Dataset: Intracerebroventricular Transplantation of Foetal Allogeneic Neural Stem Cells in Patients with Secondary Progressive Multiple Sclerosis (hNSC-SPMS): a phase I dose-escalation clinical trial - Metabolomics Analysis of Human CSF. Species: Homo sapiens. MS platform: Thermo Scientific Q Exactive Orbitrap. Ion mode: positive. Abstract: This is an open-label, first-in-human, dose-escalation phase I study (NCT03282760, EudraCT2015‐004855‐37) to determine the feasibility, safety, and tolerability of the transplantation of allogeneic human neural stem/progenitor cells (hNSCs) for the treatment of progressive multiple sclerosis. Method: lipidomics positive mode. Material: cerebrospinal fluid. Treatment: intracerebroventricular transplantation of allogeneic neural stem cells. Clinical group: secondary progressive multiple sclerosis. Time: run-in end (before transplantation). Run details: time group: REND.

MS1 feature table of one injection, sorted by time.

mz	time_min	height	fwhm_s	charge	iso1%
576.7622	0.28	1.7e5	5	-	-
334.9201	0.28	1.6e5	6	-	-
438.7978	0.28	1.4e5	7	-	-
436.8006	0.30	2.9e5	7	-	-
496.9293	0.30	2.8e5	10	-	-
922.7147	0.30	2.8e5	7	-	-
458.8482	0.30	2.8e5	10	-	-
866.7524	0.30	2.8e5	7	-	-
924.7116	0.30	2.8e5	7	-	-
438.9709	0.30	2.7e5	11	-	-
331.0028	0.30	2.7e5	27	-	-
832.8395	0.30	2.7e5	7	-	-
175.0579	0.30	2.7e5	10	-	-
886.8034	0.30	2.4e5	9	-	-
890.7976	0.30	2.4e5	7	-	-
460.8196	0.30	2.3e5	11	-	-
898.6709	0.30	2.2e5	7	-	-
946.7592	0.30	2.1e5	9	-	-
646.7860	0.30	2.1e5	7	-	-
165.0135	0.30	2.1e5	12	-	-
414.9262	0.30	2.1e5	7	-	-
540.8514	0.30	1.9e5	9	-	-
210.0503	0.30	1.9e5	11	-	-
306.9065	0.30	1.9e5	7	-	-
222.9722	0.30	1.8e5	9	-	-
458.8227	0.30	1.7e5	7	-	-
498.9262	0.30	1.7e5	7	-	-
438.7723	0.30	1.6e5	7	-	-
484.8641	0.30	1.6e5	7	-	-
910.8482	0.32	2.8e5	9	-	-
400.8897	0.32	2.6e5	11	-	-
318.8608	0.32	2.5e5	12	-	-
152.0222	0.32	2.4e5	7	-	-
296.9935	0.32	2.2e5	9	-	-
666.7529	0.32	2.2e5	10	-	-
542.8485	0.32	2.1e5	9	-	-
586.7472	0.32	2.0e5	11	-	-
578.9325	0.32	1.9e5	9	-	-
402.8867	0.32	1.7e5	10	-	-
404.8577	0.32	1.7e5	9	-	-
914.8434	0.32	1.5e5	7	-	-
288.9803	0.32	1.5e5	11	-	-
306.8236	0.32	1.4e5	10	-	-
876.8518	0.34	2.9e5	5	-	-
520.9739	0.34	2.8e5	12	-	-
772.8011	0.34	2.8e5	10	-	-
176.0407	0.34	2.8e5	5	-	-
386.8293	0.34	2.7e5	11	-	-
524.7941	0.34	2.7e5	10	-	-
384.8324	0.34	2.7e5	12	-	-
588.9612	0.34	2.6e5	5	-	-
564.8956	0.34	2.5e5	11	-	-
273.0433	0.34	2.4e5	5	-	-
634.9188	0.34	2.4e5	9	-	-
426.9307	0.34	2.2e5	5	-	-
530.9566	0.34	2.0e5	5	-	-
602.9767	0.34	1.9e5	9	-	-
399.1775	0.34	1.9e5	10	-	-
286.9433	0.34	1.9e5	5	-	-
470.8296	0.34	1.7e5	5	-	-
948.9839	0.36	2.9e5	6	-	-
680.9287	0.36	2.8e5	6	-	-
616.9924	0.36	2.8e5	5	-	-
554.9171	0.36	2.8e5	5	-	-
452.9862	0.36	2.6e5	5	-	-
450.9494	0.36	2.6e5	6	-	-
694.9840	0.36	2.5e5	5	-	-
250.1776	0.36	2.4e5	21	-	-
508.9349	0.36	2.3e5	5	-	-
395.0276	0.36	2.2e5	7	-	-
530.8986	0.36	2.1e5	5	-	-
530.8726	0.36	2.1e5	5	-	-
670.9397	0.36	2.1e5	5	-	-
612.9008	0.36	1.8e5	4	-	-
184.9773	0.36	1.7e5	6	-	-
558.9500	0.36	1.7e5	5	-	-
844.9358	0.36	1.5e5	5	-	-
633.1498	0.38	2.9e5	21	1	62
702.8918	0.38	2.8e5	5	-	-
578.9608	0.38	2.8e5	5	-	-
191.0766	0.38	2.5e5	10	-	-
418.9887	0.38	2.4e5	6	-	-
582.9949	0.38	2.3e5	7	-	-
286.8600	0.38	2.2e5	6	-	-
228.0216	0.38	2.2e5	9	-	-
805.0421	0.38	2.0e5	6	-	-
808.9390	0.38	1.7e5	6	-	-
244.8708	0.38	1.7e5	6	-	-
441.2244	0.40	2.5e5	7	-	-
341.0336	0.40	1.8e5	5	-	-
423.2136	0.40	1.5e5	7	-	-
287.0169	0.40	1.5e5	6	-	-
381.1670	0.40	1.1e5	5	-	-
501.0863	0.42	2.4e5	21	-	-
286.9963	0.42	1.2e5	37	-	-
307.0764	0.42	8.7e4	6	-	-
489.2244	0.42	8.3e4	5	-	-
397.1409	0.42	7.9e4	8	-	-
379.1304	0.42	7.4e4	5	-	-
363.1563	0.42	5.2e4	15	-	-
282.2036	0.44	2.6e5	10	-	-
575.1049	0.44	2.5e5	22	1	50
649.1234	0.44	1.2e5	11	1	46
352.9680	0.44	1.2e5	32	-	-
204.9933	0.44	6.5e4	46	-	-
236.9981	0.44	4.5e4	5	-	-
598.9770	0.47	6.7e4	17	-	-
427.0680	0.47	6.6e4	10	-	-
261.1093	0.47	5.8e4	9	-	-
273.1672	0.47	4.8e4	41	-	-
261.1307	0.47	4.7e4	24	-	-
844.9844	0.47	3.9e4	9	-	-
147.1127	0.47	3.8e4	15	-	-
397.2006	0.49	2.2e5	6	-	-
295.1173	0.49	1.7e5	5	-	-
135.0803	0.49	1.7e5	5	-	-
590.9929	0.49	1.4e5	20	-	-
529.2911	0.49	1.1e5	5	-	-
672.9953	0.49	1.1e5	14	-	-
180.9782	0.49	9.2e4	36	-	-
516.9737	0.49	7.5e4	22	-	-
821.0233	0.49	6.7e4	11	-	-
304.0079	0.49	5.9e4	29	-	-
762.9819	0.49	5.2e4	9	-	-
360.9580	0.49	5.1e4	29	-	-
321.0856	0.49	4.7e4	6	-	-
837.0012	0.49	4.6e4	8	-	-
614.9536	0.49	4.3e4	15	-	-
228.9833	0.49	4.2e4	11	-	-
173.0783	0.49	3.4e4	18	-	-
903.0261	0.49	3.3e4	10	-	-
508.9901	0.51	2.6e5	19	-	-
426.9870	0.51	2.3e5	30	-	-
657.0179	0.51	1.8e5	16	1	35
289.2272	0.51	1.3e5	5	-	-
739.0207	0.51	1.2e5	13	1	32
363.9546	0.51	7.9e4	38	-	-
488.2998	0.51	7.2e4	6	-	-
754.9978	0.51	7.0e4	11	-	-
516.3322	0.51	5.8e4	6	-	-
699.0073	0.51	4.0e4	13	-	-
550.9719	0.51	3.3e4	8	-	-
185.1284	0.51	2.9e4	44	-	-
575.0156	0.53	2.6e5	19	1	32
330.0085	0.53	2.0e5	32	-	-
217.1045	0.53	1.4e5	67	-	-
241.0358	0.53	9.1e4	66	-	-
305.2219	0.53	6.7e4	6	-	-
288.0299	0.53	6.6e4	27	-	-
680.9793	0.53	5.8e4	15	-	-
617.0046	0.53	4.3e4	15	-	-
251.1493	0.53	2.8e4	13	-	-
353.0695	0.55	1.2e5	8	-	-
206.0273	0.57	1.2e5	46	-	-
281.9517	0.57	6.4e4	42	-	-
509.9937	0.57	3.6e4	15	-	-
483.1542	0.57	2.3e4	37	-	-
372.1583	0.59	2.1e5	8	1	19
249.0014	0.59	1.2e5	41	-	-
248.0046	0.59	1.0e5	40	-	-
222.0050	0.59	9.7e4	46	-	-
452.9978	0.59	9.3e4	20	-	-
362.9568	0.59	5.3e4	40	-	-
198.9889	0.59	4.9e4	42	-	-
489.0704	0.59	2.5e4	6	-	-
355.0279	0.61	1.3e5	9	-	-
361.0356	0.61	8.8e4	9	-	-
535.0014	0.61	5.6e4	19	-	-
457.1984	0.61	3.6e4	12	-	-
225.1482	0.61	3.5e4	9	-	-
280.9539	0.61	3.2e4	35	-	-
323.0775	0.61	2.2e4	6	-	-
429.0467	0.64	2.9e5	6	1	28
345.9880	0.64	5.6e4	29	-	-
370.9952	0.64	5.6e4	24	-	-
183.0115	0.64	5.2e4	44	-	-
435.0548	0.64	4.5e4	9	-	-
427.9910	0.64	2.9e4	15	-	-
279.0298	0.66	1.3e5	8	-	-
345.0588	0.66	6.5e4	6	-	-
286.0368	0.66	6.3e4	8	-	-
301.0116	0.66	6.0e4	8	-	-
287.0344	0.66	5.7e4	8	-	-
361.0237	0.66	5.6e4	6	-	-
391.0908	0.66	4.8e4	5	-	-
487.2793	0.66	4.0e4	8	-	-
154.1206	0.66	2.9e4	41	-	-
288.9918	0.68	1.4e5	33	-	-
309.2057	0.68	1.4e5	5	-	-
345.0464	0.68	1.4e5	8	-	-
339.0423	0.68	1.1e5	8	-	-
367.0283	0.68	5.6e4	5	-	-
367.0410	0.68	5.6e4	9	-	-
385.1190	0.68	4.8e4	8	-	-
369.2616	0.68	2.6e4	5	-	-
466.9800	0.70	2.7e4	14	-	-
155.1177	0.72	2.3e4	6	-	-
230.0004	0.74	1.3e5	8	-	-
288.0782	0.74	8.1e4	10	-	-
253.0160	0.74	7.8e4	8	-	-
270.0677	0.74	7.0e4	6	-	-
268.0885	0.74	6.4e4	9	-	-
206.1750	0.74	2.9e4	36	-	-
333.1183	0.76	2.9e5	6	-	-
285.1173	0.76	2.8e5	8	-	-
266.0691	0.76	2.8e5	8	-	-
329.1262	0.76	2.8e5	9	1	13
271.0480	0.76	2.7e5	8	-	-
338.1082	0.76	2.5e5	6	-	-
331.1054	0.76	2.5e5	8	-	-
228.0210	0.76	2.2e5	8	-	-
397.0828	0.76	1.9e5	6	1	41
249.0572	0.76	1.9e5	6	-	-
334.1157	0.76	1.9e5	6	-	-
265.0891	0.76	1.6e5	8	-	-
229.0188	0.76	1.5e5	8	-	-
266.0866	0.76	1.5e5	8	-	-
250.0554	0.76	1.4e5	6	-	-
137.7194	0.76	1.3e5	5	-	-
251.0366	0.76	1.3e5	6	-	-
286.0997	0.76	1.2e5	8	-	-
209.0112	0.76	1.2e5	6	-	-
359.1185	0.76	1.2e5	8	-	-
252.0347	0.76	1.1e5	8	-	-
287.0966	0.76	1.1e5	8	-	-
230.9805	0.76	1.0e5	6	-	-
375.0297	0.76	8.7e4	5	-	-
230.9980	0.76	8.4e4	9	-	-
419.0647	0.76	8.1e4	6	-	-
419.0775	0.76	7.9e4	6	-	-
302.0572	0.76	7.8e4	8	-	-
210.9904	0.76	7.5e4	6	-	-
318.0889	0.76	6.2e4	6	-	-
253.9963	0.76	6.2e4	10	-	-
208.0313	0.76	5.8e4	8	-	-
357.1389	0.76	5.7e4	6	-	-
308.1165	0.76	5.7e4	10	-	-
191.0001	0.76	5.6e4	6	-	-
271.0652	0.76	5.6e4	8	-	-
254.0139	0.76	5.6e4	9	-	-
289.0757	0.76	4.6e4	10	-	-
284.0293	0.76	4.4e4	8	-	-
360.1508	0.76	4.3e4	5	-	-
209.0284	0.76	3.9e4	9	-	-
291.1936	0.76	3.8e4	23	-	-
272.0473	0.76	3.6e4	8	-	-
593.1573	0.76	2.5e4	27	-	-
289.9934	0.76	2.5e4	13	-	-
568.9986	0.76	2.5e4	26	-	-
295.1173	0.78	2.7e5	8	1	12
519.1964	0.78	2.6e5	8	1	23
488.2999	0.78	1.9e5	8	-	-
135.0802	0.78	1.8e5	8	-	-
516.3318	0.78	1.2e5	8	1	32
529.2908	0.78	1.2e5	10	1	25
166.0515	0.78	1.0e5	75	-	-
520.1391	0.78	6.8e4	65	-	-
440.2028	0.78	5.4e4	9	-	-
133.0649	0.78	4.7e4	6	-	-
183.0978	0.78	3.7e4	40	-	-
255.2316	0.78	3.5e4	37	-	-
209.1283	0.78	3.0e4	22	-	-
204.1594	0.78	2.8e4	35	-	-
553.0208	0.78	2.8e4	24	-	-
371.3156	0.78	2.7e4	32	-	-
543.3062	0.78	2.6e4	10	-	-
183.1129	0.78	2.0e4	27	-	-
289.2272	0.80	1.7e5	6	-	-
490.2799	0.80	1.2e5	9	-	-
504.2956	0.80	1.2e5	8	1	38
225.1596	0.80	4.3e4	65	-	-
515.2749	0.80	4.1e4	11	-	-
488.2630	0.80	3.9e4	8	-	-
187.1440	0.80	3.5e4	61	-	-
390.0168	0.80	3.0e4	32	-	-
297.2424	0.80	2.2e4	28	-	-
206.0774	0.83	8.9e4	52	-	-
455.2529	0.83	7.7e4	6	-	-
145.1334	0.83	3.2e4	15	-	-
508.1886	0.83	3.1e4	24	-	-
220.9709	0.83	2.7e4	33	-	-
206.9889	0.83	2.3e4	13	-	-
284.2949	0.83	2.3e4	23	-	-
142.0349	0.85	1.7e5	80	1	13
183.0614	0.85	1.2e5	73	-	-
146.1175	0.85	4.2e4	86	-	-
670.2424	0.85	2.9e4	24	-	-
350.0016	0.85	2.7e4	23	-	-
230.1749	0.85	2.7e4	35	-	-
222.0550	0.87	8.1e4	57	-	-
389.0152	0.87	7.0e4	41	-	-
471.0183	0.87	4.5e4	35	-	-
349.0004	0.89	6.5e4	32	-	-
431.0038	0.89	5.0e4	33	-	-
242.1538	0.89	5.0e4	6	-	-
249.1847	0.89	3.8e4	8	-	-
513.0061	0.89	3.7e4	33	-	-
199.0753	0.89	3.5e4	37	-	-
241.0493	0.89	3.0e4	22	-	-
242.1235	0.89	2.1e4	14	-	-
190.1437	0.89	1.8e4	17	-	-
353.0694	0.91	6.1e4	10	-	-
218.1751	0.91	2.7e4	37	-	-
335.1253	0.93	5.1e4	22	-	-
443.2534	0.93	3.2e4	6	-	-
218.1065	0.93	3.1e4	40	-	-
171.1127	0.93	2.9e4	39	-	-
397.1413	0.93	2.5e4	14	-	-
486.9953	0.95	4.5e4	35	-	-
505.1984	0.95	3.1e4	7	-	-
148.1332	0.95	2.4e4	18	-	-
182.0663	0.95	2.1e4	19	-	-
300.0238	0.95	1.8e4	13	-	-
486.0948	0.98	7.7e4	5	-	-
204.0900	0.98	4.0e4	37	-	-
227.1058	1.00	9.1e4	68	-	-
199.0389	1.00	5.1e4	61	-	-
427.0886	1.00	3.0e4	9	-	-
363.1562	1.00	2.8e4	17	-	-
381.1667	1.00	1.9e4	17	-	-
243.1189	1.02	3.8e4	59	-	-
201.0971	1.02	2.5e4	16	-	-
184.0568	1.02	2.3e4	16	-	-
420.9699	1.02	2.2e4	19	-	-
139.0179	1.02	2.1e4	19	-	-
457.1987	1.02	2.0e4	8	-	-
185.0592	1.02	1.9e4	14	-	-
413.0728	1.04	2.7e5	9	1	27
241.0858	1.04	2.3e5	81	-	-
158.0124	1.04	1.1e5	61	-	-
429.0469	1.04	7.2e4	12	-	-
404.9930	1.04	6.6e4	55	-	-
202.1286	1.04	5.1e4	77	-	-
260.0803	1.04	3.9e4	36	-	-
383.0475	1.04	3.4e4	31	-	-
379.1305	1.04	2.6e4	17	-	-
375.0768	1.04	2.5e4	12	-	-
424.2172	1.04	1.8e4	13	-	-
246.1437	1.04	1.8e4	12	-	-
399.2504	1.06	2.0e5	5	-	-
160.0454	1.06	3.8e4	37	-	-
487.2801	1.06	3.7e4	10	-	-
743.2394	1.06	2.0e4	14	-	-
408.1172	1.06	1.9e4	10	-	-
247.1404	1.06	1.5e4	10	-	-
487.0919	1.09	1.6e5	8	1	39
297.2036	1.09	8.6e4	5	-	-
385.1195	1.09	6.9e4	8	-	-
503.0657	1.09	6.6e4	8	-	-
465.1099	1.09	5.0e4	5	-	-
257.2111	1.09	3.8e4	5	-	-
309.2059	1.11	1.8e5	9	1	23
167.0484	1.11	1.3e5	64	-	-
244.1030	1.11	9.9e4	62	-	-
448.0996	1.11	4.5e4	6	-	-
228.1593	1.11	4.3e4	42	-	-
407.1012	1.11	3.9e4	8	-	-
221.0869	1.11	3.7e4	59	-	-
331.1881	1.11	3.3e4	9	-	-
286.0784	1.11	2.7e4	17	-	-
338.9673	1.11	2.3e4	17	-	-
146.1539	1.11	2.1e4	17	-	-
471.2139	1.11	2.1e4	13	-	-
301.0443	1.11	2.1e4	8	-	-
177.0798	1.11	2.1e4	17	-	-
420.3315	1.11	1.7e4	14	-	-
327.2527	1.13	6.4e4	38	-	-
179.0763	1.13	4.1e4	40	-	-
221.1174	1.13	2.8e4	5	-	-
364.9788	1.13	2.6e4	21	-	-
367.2454	1.13	2.5e4	16	-	-
319.0550	1.13	2.1e4	21	-	-
226.1800	1.13	1.9e4	17	-	-
368.0718	1.13	1.9e4	16	-	-
270.3155	1.15	3.9e4	5	-	-
334.1158	1.17	2.6e5	7	-	-
359.0562	1.17	2.0e5	13	-	-
413.0614	1.17	1.1e5	9	-	-
419.0652	1.17	9.7e4	9	-	-
137.7191	1.17	8.8e4	9	-	-
342.0712	1.17	6.2e4	47	-	-
375.0307	1.17	4.2e4	5	-	-
435.0416	1.17	4.1e4	5	-	-
230.9981	1.19	2.3e5	7	-	-
140.0018	1.19	2.3e5	95	-	-
192.9798	1.19	2.0e5	6	-	-
273.0272	1.19	8.7e4	5	-	-
208.0398	1.19	8.5e4	7	-	-
291.0558	1.19	8.0e4	7	-	-
308.1162	1.19	7.6e4	9	-	-
234.0068	1.19	6.8e4	6	-	-
310.0957	1.19	5.6e4	5	-	-
200.9965	1.19	5.5e4	45	-	-
268.0663	1.19	5.3e4	5	-	-
128.1071	1.19	4.3e4	87	-	-
139.1229	1.19	4.3e4	28	-	-
154.0974	1.19	4.3e4	62	-	-
671.2178	1.19	3.9e4	55	-	-
155.1178	1.19	3.7e4	37	-	-
267.0341	1.21	2.8e5	6	-	-
